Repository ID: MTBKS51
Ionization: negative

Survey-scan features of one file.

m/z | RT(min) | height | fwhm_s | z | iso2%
112.985 | 9.98 | 8.1e0 | 8 | - | -
682.592 | 9.99 | 3.0e0 | 3 | - | -
187.978 | 10.00 | 9.1e0 | 5 | - | -
206.827 | 10.00 | 6.1e0 | 6 | - | -
206.922 | 10.00 | 4.1e0 | 4 | - | -
837.474 | 10.00 | 2.5e0 | 3 | - | -
114.936 | 10.00 | 1.3e1 | 8 | - | -
103.923 | 10.00 | 1.3e1 | 9 | - | -
199.806 | 10.00 | 8.1e0 | 4 | - | -
151.877 | 10.01 | 5.1e0 | 5 | - | -
154.897 | 10.03 | 5.1e0 | 4 | - | -
693.649 | 10.03 | 3.0e0 | 3 | - | -
293.182 | 10.04 | 7.1e0 | 4 | - | -
270.870 | 10.04 | 4.1e0 | 5 | - | -
145.933 | 10.05 | 1.5e1 | 3 | - | -
163.865 | 10.05 | 1.3e1 | 7 | - | -
183.014 | 10.05 | 1.0e1 | 3 | - | -
125.927 | 10.06 | 1.5e1 | 5 | - | -
168.842 | 10.06 | 1.0e1 | 9 | - | -
217.855 | 10.06 | 9.4e0 | 6 | - | -
135.899 | 10.06 | 7.1e0 | 5 | - | -
118.904 | 10.06 | 5.1e0 | 3 | - | -
227.794 | 10.06 | 4.1e0 | 6 | - | -
195.811 | 10.07 | 1.4e1 | 3 | - | -
206.970 | 10.07 | 1.3e1 | 4 | - | -
100.936 | 10.08 | 2.6e1 | 4 | - | -
180.862 | 10.08 | 5.3e0 | 6 | - | -
137.010 | 10.09 | 3.2e1 | 20 | - | -
122.894 | 10.09 | 8.0e0 | 4 | - | -
155.868 | 10.09 | 4.1e0 | 4 | - | -
188.886 | 10.09 | 3.0e0 | 4 | - | -
744.587 | 10.09 | 3.0e0 | 7 | - | -
117.927 | 10.10 | 2.5e1 | 4 | - | -
216.863 | 10.10 | 7.4e0 | 6 | - | -
215.854 | 10.10 | 4.5e0 | 4 | - | -
236.845 | 10.10 | 3.0e0 | 4 | - | -
118.993 | 10.11 | 1.1e1 | 6 | - | -
172.834 | 10.11 | 1.2e1 | 6 | - | -
164.842 | 10.11 | 7.1e0 | 4 | - | -
405.268 | 10.12 | 1.5e1 | 5 | - | -
134.987 | 10.12 | 1.0e1 | 10 | - | -
174.830 | 10.12 | 8.7e0 | 4 | - | -
162.985 | 10.13 | 1.4e1 | 7 | - | -
117.931 | 10.15 | 3.4e1 | 8 | - | -
123.908 | 10.16 | 7.7e0 | 6 | - | -
122.890 | 10.16 | 6.2e0 | 4 | - | -
159.863 | 10.17 | 1.2e1 | 9 | - | -
100.933 | 10.18 | 2.5e1 | 18 | - | -
143.990 | 10.18 | 7.1e0 | 4 | - | -
129.870 | 10.18 | 7.1e0 | 6 | - | -
179.843 | 10.18 | 5.1e0 | 7 | - | -
821.425 | 10.18 | 3.0e0 | 5 | - | -
114.932 | 10.19 | 1.1e1 | 7 | - | -
173.874 | 10.19 | 1.1e1 | 4 | - | -
127.870 | 10.20 | 2.5e1 | 13 | - | -
197.807 | 10.20 | 1.9e1 | 7 | - | -
217.861 | 10.21 | 9.1e0 | 2 | - | -
125.874 | 10.22 | 3.7e1 | 7 | - | -
146.940 | 10.22 | 1.2e1 | 5 | - | -
118.928 | 10.22 | 7.1e0 | 4 | - | -
199.811 | 10.23 | 1.2e1 | 3 | - | -
177.853 | 10.24 | 7.1e0 | 6 | - | -
117.927 | 10.25 | 2.8e1 | 12 | - | -
102.949 | 10.25 | 2.5e1 | 31 | - | -
134.900 | 10.25 | 1.7e1 | 4 | - | -
199.854 | 10.25 | 1.3e1 | 7 | - | -
485.274 | 10.25 | 9.1e0 | 5 | - | -
206.975 | 10.26 | 1.4e1 | 5 | - | -
122.896 | 10.26 | 7.1e0 | 5 | - | -
151.872 | 10.27 | 8.2e0 | 6 | - | -
153.877 | 10.27 | 8.1e0 | 5 | - | -
127.871 | 10.28 | 2.3e1 | 3 | - | -
162.839 | 10.28 | 2.0e1 | 5 | - | -
405.271 | 10.28 | 1.6e1 | 6 | - | -
118.994 | 10.28 | 8.1e0 | 7 | - | -
159.877 | 10.28 | 7.7e0 | 4 | - | -
197.859 | 10.28 | 5.8e0 | 5 | - | -
199.805 | 10.29 | 1.1e1 | 5 | - | -
170.830 | 10.29 | 1.0e1 | 4 | - | -
134.988 | 10.29 | 1.0e1 | 4 | - | -
171.889 | 10.29 | 9.1e0 | 3 | - | -
138.868 | 10.29 | 3.0e0 | 5 | - | -
340.207 | 10.29 | 3.0e0 | 5 | - | -
125.930 | 10.30 | 2.0e1 | 5 | - | -
145.931 | 10.30 | 9.1e0 | 6 | - | -
339.193 | 10.30 | 8.5e0 | 5 | - | -
337.210 | 10.30 | 4.1e0 | 7 | - | -
180.903 | 10.30 | 3.0e0 | 3 | - | -
174.866 | 10.31 | 1.2e1 | 6 | - | -
167.871 | 10.31 | 4.1e0 | 4 | - | -
103.917 | 10.32 | 1.7e1 | 4 | - | -
136.887 | 10.32 | 8.1e0 | 3 | - | -
531.284 | 10.32 | 4.1e0 | 4 | - | -
114.934 | 10.33 | 1.2e1 | 5 | - | -
155.870 | 10.33 | 8.1e0 | 5 | - | -
174.829 | 10.34 | 5.1e0 | 3 | - | -
120.899 | 10.34 | 3.0e0 | 7 | - | -
143.870 | 10.36 | 8.1e0 | 8 | - | -
162.983 | 10.37 | 1.4e1 | 9 | - | -
187.847 | 10.37 | 6.1e0 | 5 | - | -
100.931 | 10.38 | 2.9e1 | 6 | - | -
101.944 | 10.38 | 4.1e0 | 4 | - | -
126.889 | 10.38 | 4.1e0 | 5 | - | -
168.837 | 10.39 | 1.4e1 | 5 | - | -
862.474 | 10.39 | 2.0e0 | 8 | - | -
1745.080 | 10.40 | 2.0e0 | 3 | - | -
118.992 | 10.41 | 8.7e0 | 7 | - | -
186.855 | 10.41 | 5.1e0 | 6 | - | -
138.872 | 10.41 | 2.0e0 | 6 | - | -
207.837 | 10.42 | 1.3e1 | 3 | - | -
122.897 | 10.42 | 8.0e0 | 3 | - | -
169.890 | 10.43 | 4.1e0 | 5 | - | -
126.936 | 10.43 | 3.4e0 | 7 | - | -
103.951 | 10.43 | 2.0e0 | 5 | - | -
168.839 | 10.44 | 1.5e1 | 5 | - | -
183.017 | 10.44 | 1.0e1 | 8 | - | -
214.879 | 10.44 | 3.0e0 | 3 | - | -
114.938 | 10.44 | 1.3e1 | 4 | - | -
1100.328 | 10.44 | 2.0e0 | 3 | - | -
160.842 | 10.45 | 2.7e1 | 5 | - | -
195.813 | 10.45 | 2.7e1 | 8 | - | -
199.851 | 10.45 | 1.3e1 | 7 | - | -
134.986 | 10.45 | 1.2e1 | 3 | - | -
114.929 | 10.45 | 1.1e1 | 6 | - | -
216.847 | 10.45 | 8.3e0 | 8 | - | -
151.874 | 10.45 | 7.0e0 | 3 | - | -
145.929 | 10.46 | 1.2e1 | 4 | - | -
172.871 | 10.46 | 9.6e0 | 5 | - | -
135.900 | 10.46 | 9.1e0 | 6 | - | -
103.918 | 10.47 | 1.5e1 | 7 | - | -
197.810 | 10.48 | 3.0e1 | 11 | - | -
136.892 | 10.48 | 1.3e1 | 4 | - | -
123.904 | 10.48 | 7.1e0 | 10 | - | -
198.877 | 10.49 | 3.0e0 | 4 | - | -
119.900 | 10.49 | 3.0e0 | 6 | - | -
125.928 | 10.49 | 2.0e1 | 4 | - | -
168.834 | 10.49 | 1.2e1 | 6 | - | -
183.022 | 10.49 | 1.1e1 | 5 | - | -
153.870 | 10.49 | 6.1e0 | 6 | - | -
125.875 | 10.50 | 3.6e1 | 23 | - | -
114.932 | 10.50 | 1.1e1 | 5 | - | -
162.987 | 10.50 | 1.1e1 | 7 | - | -
251.826 | 10.50 | 3.0e0 | 5 | - | -
101.938 | 10.51 | 1.0e1 | 9 | - | -
118.929 | 10.52 | 7.5e0 | 4 | - | -
221.840 | 10.52 | 5.1e0 | 5 | - | -
186.858 | 10.52 | 4.1e0 | 4 | - | -
144.922 | 10.53 | 1.0e1 | 5 | - | -
157.867 | 10.53 | 7.1e0 | 5 | - | -
128.931 | 10.53 | 5.1e0 | 4 | - | -
170.838 | 10.54 | 1.5e1 | 12 | - | -
122.894 | 10.54 | 6.0e0 | 5 | - | -
164.837 | 10.55 | 1.3e1 | 10 | - | -
129.863 | 10.55 | 4.1e0 | 4 | - | -
233.896 | 10.56 | 4.1e0 | 5 | - | -
126.877 | 10.56 | 4.1e0 | 5 | - | -
153.876 | 10.58 | 9.1e0 | 4 | - | -
136.898 | 10.58 | 8.0e0 | 5 | - | -
145.930 | 10.58 | 7.1e0 | 4 | - | -
114.934 | 10.59 | 1.4e1 | 5 | - | -
183.014 | 10.60 | 1.3e1 | 4 | - | -
146.933 | 10.60 | 1.3e1 | 8 | - | -
216.854 | 10.60 | 6.3e0 | 4 | - | -
197.805 | 10.60 | 1.4e1 | 4 | - | -
205.847 | 10.60 | 7.1e0 | 4 | - | -
161.869 | 10.61 | 1.6e1 | 4 | - | -
206.831 | 10.62 | 6.1e0 | 3 | - | -
103.923 | 10.64 | 1.1e1 | 10 | - | -
141.865 | 10.64 | 1.1e1 | 5 | - | -
101.926 | 10.65 | 5.1e0 | 3 | - | -
187.974 | 10.66 | 1.1e1 | 4 | - | -
125.872 | 10.66 | 3.3e1 | 8 | - | -
160.844 | 10.66 | 2.9e1 | 6 | - | -
157.871 | 10.66 | 5.1e0 | 4 | - | -
150.918 | 10.66 | 4.1e0 | 2 | - | -
263.831 | 10.66 | 2.7e0 | 7 | - | -
195.815 | 10.67 | 2.1e1 | 4 | - | -
118.995 | 10.67 | 6.1e0 | 5 | - | -
102.949 | 10.68 | 2.5e1 | 7 | - | -
262.859 | 10.68 | 1.0e1 | 3 | - | -
117.927 | 10.69 | 2.9e1 | 26 | - | -
162.978 | 10.69 | 1.4e1 | 6 | - | -
175.880 | 10.70 | 4.1e0 | 5 | - | -
227.791 | 10.70 | 4.1e0 | 3 | - | -
103.920 | 10.71 | 1.2e1 | 7 | - | -
178.838 | 10.71 | 7.1e0 | 5 | - | -
118.991 | 10.71 | 6.1e0 | 4 | - | -
159.865 | 10.71 | 6.1e0 | 3 | - | -
100.931 | 10.71 | 3.0e1 | 4 | - | -
134.893 | 10.71 | 2.1e1 | 3 | - | -
144.924 | 10.71 | 1.4e1 | 6 | - | -
112.982 | 10.71 | 8.1e0 | 3 | - | -
155.871 | 10.71 | 7.1e0 | 6 | - | -
170.838 | 10.72 | 1.8e1 | 3 | - | -
172.864 | 10.72 | 6.0e0 | 6 | - | -
151.920 | 10.72 | 4.1e0 | 2 | - | -
169.905 | 10.72 | 4.1e0 | 5 | - | -
164.835 | 10.73 | 1.0e1 | 5 | - | -
118.924 | 10.73 | 9.1e0 | 3 | - | -
135.904 | 10.73 | 9.1e0 | 11 | - | -
200.856 | 10.73 | 8.1e0 | 4 | - | -
101.938 | 10.74 | 7.1e0 | 3 | - | -
153.873 | 10.75 | 7.1e0 | 4 | - | -
104.932 | 10.75 | 3.0e0 | 4 | - | -
125.929 | 10.76 | 2.0e1 | 13 | - | -
180.895 | 10.76 | 5.1e0 | 3 | - | -
127.872 | 10.77 | 2.4e1 | 16 | - | -
125.934 | 10.77 | 1.2e1 | 7 | - | -
199.855 | 10.77 | 1.1e1 | 4 | - | -
145.926 | 10.77 | 1.0e1 | 7 | - | -
173.874 | 10.78 | 1.6e1 | 4 | - | -
146.941 | 10.78 | 1.1e1 | 5 | - | -
132.904 | 10.78 | 5.7e0 | 4 | - | -
169.894 | 10.78 | 4.1e0 | 4 | - | -
125.877 | 10.79 | 3.2e1 | 7 | - | -
112.985 | 10.80 | 8.3e0 | 4 | - | -
137.009 | 10.81 | 3.8e1 | 40 | - | -
195.815 | 10.81 | 1.9e1 | 6 | - | -
164.833 | 10.81 | 9.1e0 | 4 | - | -
272.791 | 10.81 | 8.1e0 | 4 | - | -
141.874 | 10.82 | 1.2e1 | 7 | - | -
172.832 | 10.82 | 1.6e1 | 10 | - | -
135.904 | 10.82 | 9.1e0 | 11 | - | -
485.282 | 10.84 | 1.1e1 | 4 | - | -
101.935 | 10.84 | 1.1e1 | 3 | - | -
100.931 | 10.85 | 3.1e1 | 4 | - | -
114.939 | 10.85 | 1.4e1 | 8 | - | -
168.837 | 10.85 | 1.1e1 | 5 | - | -
207.839 | 10.85 | 1.0e1 | 6 | - | -
168.988 | 10.85 | 6.6e0 | 4 | - | -
118.927 | 10.86 | 1.1e1 | 8 | - | -
118.934 | 10.87 | 1.0e1 | 3 | - | -
200.861 | 10.87 | 6.1e0 | 5 | - | -
177.846 | 10.87 | 6.1e0 | 4 | - | -
206.823 | 10.87 | 5.1e0 | 4 | - | -
141.869 | 10.88 | 1.2e1 | 8 | - | -
205.841 | 10.88 | 1.0e1 | 6 | - | -
162.838 | 10.89 | 2.4e1 | 4 | - | -
103.920 | 10.89 | 1.1e1 | 9 | - | -
180.861 | 10.89 | 9.1e0 | 5 | - | -
190.926 | 10.89 | 5.1e0 | 5 | - | -
122.894 | 10.90 | 9.1e0 | 3 | - | -
187.849 | 10.90 | 6.7e0 | 5 | - | -
195.812 | 10.91 | 2.5e1 | 7 | - | -
143.867 | 10.91 | 8.1e0 | 11 | - | -
102.949 | 10.93 | 2.1e1 | 12 | - | -
103.924 | 10.93 | 1.2e1 | 8 | - | -
160.842 | 10.93 | 2.5e1 | 6 | - | -
157.868 | 10.93 | 9.7e0 | 5 | - | -
201.800 | 10.94 | 3.0e0 | 4 | - | -
197.814 | 10.95 | 2.9e1 | 4 | - | -
195.816 | 10.95 | 2.1e1 | 9 | - | -
136.896 | 10.95 | 1.7e1 | 4 | - | -
168.841 | 10.95 | 1.5e1 | 9 | - | -
118.013 | 10.95 | 4.1e0 | 7 | - | -
405.273 | 10.96 | 1.2e1 | 4 | - | -
123.903 | 10.97 | 1.0e1 | 11 | - | -
173.871 | 10.98 | 1.2e1 | 3 | - | -
129.869 | 10.98 | 7.1e0 | 3 | - | -
187.972 | 10.98 | 5.1e0 | 4 | - | -
114.935 | 10.99 | 1.5e1 | 9 | - | -
162.983 | 10.99 | 1.4e1 | 11 | - | -
207.839 | 10.99 | 1.1e1 | 7 | - | -
118.993 | 10.99 | 1.1e1 | 3 | - | -
112.982 | 10.99 | 9.1e0 | 3 | - | -
144.917 | 11.00 | 9.1e0 | 5 | - | -
170.874 | 11.01 | 4.0e0 | 4 | - | -
126.938 | 11.01 | 3.0e0 | 5 | - | -
158.931 | 11.01 | 3.0e0 | 4 | - | -
134.990 | 11.02 | 1.3e1 | 7 | - | -
118.931 | 11.02 | 1.0e1 | 5 | - | -
141.870 | 11.03 | 1.4e1 | 2 | - | -
144.926 | 11.03 | 8.6e0 | 6 | - | -
117.931 | 11.04 | 2.5e1 | 7 | - | -
178.975 | 11.04 | 7.1e0 | 3 | - | -
125.874 | 11.05 | 3.6e1 | 23 | - | -
100.934 | 11.05 | 3.1e1 | 19 | - | -
162.839 | 11.05 | 2.8e1 | 5 | - | -
195.812 | 11.05 | 2.6e1 | 8 | - | -
103.919 | 11.05 | 1.1e1 | 3 | - | -
101.933 | 11.05 | 8.4e0 | 5 | - | -
134.893 | 11.06 | 2.8e1 | 11 | - | -
337.199 | 11.06 | 8.1e0 | 5 | - | -
197.808 | 11.07 | 3.1e1 | 19 | - | -
127.872 | 11.07 | 2.5e1 | 24 | - | -
162.990 | 11.07 | 1.4e1 | 5 | - | -
162.842 | 11.09 | 2.5e1 | 8 | - | -
102.949 | 11.10 | 2.4e1 | 5 | - | -
160.846 | 11.11 | 3.0e1 | 4 | - | -
182.871 | 11.11 | 6.1e0 | 6 | - | -
117.927 | 11.13 | 2.7e1 | 10 | - | -
151.879 | 11.13 | 6.1e0 | 5 | - | -
168.837 | 11.16 | 1.6e1 | 6 | - | -
141.868 | 11.16 | 1.5e1 | 5 | - | -
144.924 | 11.16 | 1.1e1 | 4 | - | -
174.833 | 11.16 | 9.7e0 | 5 | - | -
103.921 | 11.17 | 1.0e1 | 8 | - | -
146.938 | 11.17 | 9.0e0 | 4 | - | -
122.892 | 11.17 | 6.1e0 | 4 | - | -
207.829 | 11.18 | 8.1e0 | 3 | - | -
134.894 | 11.20 | 2.8e1 | 6 | - | -
297.154 | 11.20 | 1.7e1 | 5 | - | -
125.929 | 11.20 | 1.3e1 | 7 | - | -
200.859 | 11.20 | 1.1e1 | 7 | - | -
122.897 | 11.20 | 7.1e0 | 3 | - | -
143.866 | 11.20 | 5.1e0 | 6 | - | -
199.808 | 11.20 | 1.9e1 | 5 | - | -
265.150 | 11.21 | 2.6e1 | 7 | - | -
173.871 | 11.21 | 1.2e1 | 4 | - | -
118.933 | 11.21 | 9.1e0 | 3 | - | -
206.974 | 11.22 | 1.5e1 | 7 | - | -
125.878 | 11.23 | 2.9e1 | 4 | - | -
172.828 | 11.24 | 1.8e1 | 4 | - | -
146.940 | 11.24 | 1.6e1 | 4 | - | -
159.866 | 11.24 | 1.1e1 | 5 | - | -
118.992 | 11.25 | 1.0e1 | 3 | - | -
325.177 | 11.25 | 5.1e0 | 5 | - | -
170.834 | 11.26 | 1.9e1 | 20 | - | -
161.861 | 11.26 | 1.2e1 | 5 | - | -
162.983 | 11.26 | 1.3e1 | 13 | - | -
178.975 | 11.26 | 1.2e1 | 4 | - | -
180.863 | 11.26 | 5.1e0 | 9 | - | -
112.987 | 11.27 | 1.0e1 | 6 | - | -
215.859 | 11.27 | 5.4e0 | 4 | - | -
157.859 | 11.28 | 6.1e0 | 5 | - | -
199.852 | 11.29 | 1.4e1 | 5 | - | -
162.840 | 11.30 | 3.0e1 | 22 | - | -
173.869 | 11.30 | 1.0e1 | 3 | - | -
101.940 | 11.30 | 9.1e0 | 4 | - | -
123.906 | 11.30 | 6.1e0 | 4 | - | -
174.826 | 11.31 | 9.1e0 | 4 | - | -
151.880 | 11.31 | 6.1e0 | 5 | - | -
150.916 | 11.31 | 3.0e0 | 3 | - | -
114.936 | 11.31 | 1.7e1 | 12 | - | -
183.013 | 11.31 | 8.1e0 | 3 | - | -
197.814 | 11.33 | 2.7e1 | 5 | - | -
119.002 | 11.33 | 6.6e0 | 5 | - | -
163.841 | 11.34 | 7.1e0 | 5 | - | -
134.898 | 11.35 | 2.2e1 | 10 | - | -
205.840 | 11.35 | 1.2e1 | 8 | - | -
134.987 | 11.35 | 1.0e1 | 4 | - | -
190.929 | 11.35 | 5.1e0 | 7 | - | -
713.209 | 11.35 | 3.0e0 | 6 | - | -
125.931 | 11.36 | 1.7e1 | 5 | - | -
161.924 | 11.37 | 3.0e0 | 3 | - | -
266.152 | 11.37 | 1.1e1 | 9 | - | -
122.896 | 11.37 | 9.9e0 | 3 | - | -
485.287 | 11.38 | 1.3e1 | 4 | - | -
145.929 | 11.38 | 9.1e0 | 3 | - | -
209.838 | 11.38 | 6.9e0 | 2 | - | -
117.928 | 11.39 | 2.6e1 | 11 | - | -
199.803 | 11.39 | 1.8e1 | 10 | - | -
141.867 | 11.39 | 1.1e1 | 5 | - | -
101.926 | 11.40 | 8.9e0 | 3 | - | -
114.931 | 11.41 | 1.3e1 | 3 | - | -
178.974 | 11.42 | 9.1e0 | 8 | - | -
125.872 | 11.42 | 3.0e1 | 4 | - | -
195.811 | 11.42 | 2.8e1 | 11 | - | -
112.988 | 11.42 | 1.2e1 | 3 | - | -
172.866 | 11.42 | 1.1e1 | 6 | - | -
123.907 | 11.43 | 5.1e0 | 5 | - | -
197.807 | 11.44 | 2.7e1 | 8 | - | -
118.932 | 11.45 | 9.4e0 | 3 | - | -
621.427 | 11.45 | 5.1e0 | 4 | - | -
125.876 | 11.46 | 2.9e1 | 8 | - | -
127.871 | 11.46 | 2.3e1 | 6 | - | -
134.989 | 11.46 | 9.1e0 | 5 | - | -
160.844 | 11.47 | 2.7e1 | 18 | - | -
102.947 | 11.47 | 2.0e1 | 5 | - | -
137.009 | 11.48 | 3.9e1 | 34 | - | -
161.862 | 11.48 | 1.2e1 | 4 | - | -
146.941 | 11.48 | 1.2e1 | 7 | - | -
216.863 | 11.48 | 1.1e1 | 3 | - | -
162.980 | 11.48 | 1.1e1 | 4 | - | -
163.848 | 11.48 | 9.1e0 | 4 | - | -
170.831 | 11.49 | 1.8e1 | 8 | - | -
176.855 | 11.49 | 8.2e0 | 5 | - | -
173.868 | 11.49 | 7.7e0 | 3 | - | -
195.814 | 11.51 | 2.5e1 | 6 | - | -
199.852 | 11.51 | 1.3e1 | 4 | - | -
215.858 | 11.51 | 4.1e0 | 3 | - | -
134.898 | 11.52 | 2.4e1 | 3 | - | -
297.157 | 11.52 | 1.8e1 | 10 | - | -
125.926 | 11.52 | 1.4e1 | 6 | - | -
174.838 | 11.52 | 1.1e1 | 7 | - | -
311.182 | 11.52 | 6.1e0 | 5 | - | -
168.839 | 11.53 | 1.9e1 | 12 | - | -
125.932 | 11.53 | 1.6e1 | 5 | - | -
136.894 | 11.53 | 1.4e1 | 7 | - | -
112.985 | 11.53 | 1.1e1 | 7 | - | -
123.900 | 11.53 | 1.0e1 | 5 | - | -
197.811 | 11.54 | 3.5e1 | 8 | - | -
146.936 | 11.54 | 1.1e1 | 7 | - | -
102.945 | 11.55 | 2.8e1 | 4 | - | -
100.932 | 11.56 | 3.5e1 | 22 | - | -
134.989 | 11.56 | 1.3e1 | 7 | - | -
339.206 | 11.56 | 9.1e0 | 7 | - | -
144.926 | 11.57 | 1.2e1 | 4 | - | -
119.913 | 11.57 | 3.0e0 | 3 | - | -
141.867 | 11.59 | 1.0e1 | 5 | - | -
